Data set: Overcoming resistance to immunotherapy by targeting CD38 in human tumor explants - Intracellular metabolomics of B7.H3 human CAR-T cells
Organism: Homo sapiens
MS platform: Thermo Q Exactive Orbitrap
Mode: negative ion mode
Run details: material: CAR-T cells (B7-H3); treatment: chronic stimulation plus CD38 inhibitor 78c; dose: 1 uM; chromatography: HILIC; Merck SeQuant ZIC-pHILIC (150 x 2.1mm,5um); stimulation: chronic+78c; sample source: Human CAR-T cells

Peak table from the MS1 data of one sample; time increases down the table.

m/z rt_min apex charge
613.141 10.29 2.0e5 -
152.035 10.29 1.9e5 -
165.053 10.29 1.7e5 -
396.076 10.31 3.3e5 -
302.533 10.31 3.3e5 -
382.079 10.33 1.5e6 1
219.050 10.33 1.1e6 1
316.065 10.33 5.5e5 -
381.083 10.33 3.9e5 -
318.094 10.33 2.7e5 -
355.051 10.33 2.7e5 -
147.022 10.33 1.8e5 -
95.980 10.35 1.1e6 -
196.025 10.35 8.1e5 -
228.051 10.35 8.0e5 1
339.056 10.35 5.3e5 1
246.109 10.35 3.8e5 -
340.026 10.35 2.6e5 -
298.054 10.35 2.1e5 -
185.056 10.35 1.6e5 -
125.900 10.35 1.6e5 -
336.105 10.39 1.1e6 -
157.014 10.39 2.9e5 -
303.035 10.39 2.3e5 -
343.041 10.41 3.4e5 -
231.050 10.41 2.6e5 -
361.018 10.41 1.9e5 -
421.002 10.41 1.8e5 -
446.074 10.42 2.3e5 -
301.017 10.42 2.1e5 -
125.900 10.42 1.9e5 -
307.078 10.42 1.8e5 -
94.977 10.42 1.8e5 -
129.014 10.44 2.7e5 -
181.061 10.44 2.4e5 -
366.989 10.44 2.2e5 -
217.016 10.46 1.3e6 -
130.998 10.46 7.0e5 -
385.051 10.46 4.8e5 -
299.038 10.46 3.2e5 -
